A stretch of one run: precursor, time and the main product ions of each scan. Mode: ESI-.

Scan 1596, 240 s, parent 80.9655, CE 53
67.8623|266
80.9660|1000

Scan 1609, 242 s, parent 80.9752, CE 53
56.4635|815
56.7155|920
73.5669|1000

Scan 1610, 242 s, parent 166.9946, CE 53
58.6582|137
68.9958|1000
80.6275|125
91.9912|690
125.3475|133

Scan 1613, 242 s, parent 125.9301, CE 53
51.3224|264
58.3481|295
61.9773|317
74.7879|282
91.9918|669
125.9303|1000

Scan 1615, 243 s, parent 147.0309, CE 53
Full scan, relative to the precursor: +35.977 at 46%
55.6655|847
59.3539|834
61.2678|920
69.4425|886
75.9237|878
100.0535|1000

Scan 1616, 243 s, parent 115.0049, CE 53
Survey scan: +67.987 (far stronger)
68.9962|932
71.0147|1000
82.9464|843
91.9873|951
91.9923|939

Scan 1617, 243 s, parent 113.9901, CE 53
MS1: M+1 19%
68.9958|305
69.9994|301
91.9921|1000
93.9325|162

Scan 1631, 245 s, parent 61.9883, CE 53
61.9883|1000

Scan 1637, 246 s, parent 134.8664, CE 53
89.0252|241
91.9877|218
91.9930|400
134.8668|1000

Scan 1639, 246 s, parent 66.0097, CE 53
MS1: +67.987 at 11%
54.5201|13
58.3941|13
66.0098|1000

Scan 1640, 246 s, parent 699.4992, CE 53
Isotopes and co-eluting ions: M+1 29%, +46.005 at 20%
78.9595|1000
91.9891|344
176.1447|70
183.9153|82
234.2035|73
283.2657|117
456.5531|95
473.2546|84
474.0798|85
699.5043|204

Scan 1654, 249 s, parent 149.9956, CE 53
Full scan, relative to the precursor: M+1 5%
55.9253|145
60.9469|144
79.0920|168
91.9910|742
106.0063|560
149.9959|1000

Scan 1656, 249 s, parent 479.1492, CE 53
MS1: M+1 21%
79.9577|1000
80.9659|137
91.9929|118
135.0461|131
154.9288|81
160.9640|94
187.9806|135
244.1339|97
396.3914|98
479.1490|403

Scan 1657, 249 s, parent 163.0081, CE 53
51.9700|126
67.9966|141
80.9656|1000
91.9898|336

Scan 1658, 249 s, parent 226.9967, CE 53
56.1541|267
58.1990|223
61.1144|237
70.4858|223
76.4023|265
90.7951|337
91.9877|549
91.9933|1000
103.0697|257
105.1980|286
113.3725|300
127.2160|280

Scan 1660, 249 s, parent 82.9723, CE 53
59.6733|848
64.0055|949
68.7806|1000

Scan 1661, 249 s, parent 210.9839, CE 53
80.9656|1000
99.3573|551
99.9707|573
106.8066|534
157.1487|606

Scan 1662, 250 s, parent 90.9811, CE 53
57.9877|947
69.9625|1000

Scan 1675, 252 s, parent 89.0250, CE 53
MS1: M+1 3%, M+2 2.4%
56.0477|11
71.0140|36
78.0294|13
87.0093|15
89.0251|1000

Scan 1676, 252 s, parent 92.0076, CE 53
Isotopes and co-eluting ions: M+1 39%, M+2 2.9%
53.5732|748
59.5305|790
65.7086|743
69.5573|1000
72.8594|965

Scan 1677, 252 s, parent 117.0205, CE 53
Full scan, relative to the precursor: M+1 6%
69.4420|56
73.0297|1000
74.5898|60
76.2669|64
78.7465|60
99.0099|72
117.0207|214

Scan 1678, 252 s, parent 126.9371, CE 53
56.8926|87
62.0354|110
82.9466|1000
91.9887|146
91.9938|150

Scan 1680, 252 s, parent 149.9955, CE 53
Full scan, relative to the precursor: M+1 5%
53.4522|269
65.3630|237
76.0342|247
91.1511|260
91.9936|1000
111.4991|266
130.6925|248
135.3335|261

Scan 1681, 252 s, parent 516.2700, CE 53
55.0033|152
79.9580|402
81.9537|1000
117.0958|177
187.8571|192
242.0411|184
277.7213|202
408.2820|630

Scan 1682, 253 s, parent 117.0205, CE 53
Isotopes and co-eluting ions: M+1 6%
50.5887|265
62.7396|320
70.4425|327
91.9908|1000

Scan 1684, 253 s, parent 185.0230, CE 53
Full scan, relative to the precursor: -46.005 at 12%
56.6066|200
61.3369|223
68.9961|1000
91.9900|290
100.5891|293
102.6077|245
164.3264|247
179.4098|263

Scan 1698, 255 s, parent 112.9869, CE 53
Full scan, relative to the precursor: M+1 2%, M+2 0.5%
68.9958|1000
112.9870|34

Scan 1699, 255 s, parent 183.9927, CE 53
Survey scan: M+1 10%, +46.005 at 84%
68.9958|1000
69.9992|465
72.0413|34
112.9871|107
113.9901|219

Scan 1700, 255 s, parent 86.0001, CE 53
50.8526|38
71.1411|35
76.7212|39
86.0002|1000

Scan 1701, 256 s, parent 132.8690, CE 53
68.9959|1000
71.0144|71
91.9924|320
93.9879|67
112.9873|120
114.0598|70
119.9660|68
132.8692|871

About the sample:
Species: Mus musculus
MS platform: Thermo Q Exactive Orbitrap
Preparation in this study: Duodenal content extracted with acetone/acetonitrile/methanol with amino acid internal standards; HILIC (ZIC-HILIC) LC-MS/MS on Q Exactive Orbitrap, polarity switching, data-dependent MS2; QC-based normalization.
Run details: material: duodenum intestinal content; dose: 3 µg per mouse; treatment: intracerebroventricular leptin; time: 4 h after injection; treatment group: Leptin
Data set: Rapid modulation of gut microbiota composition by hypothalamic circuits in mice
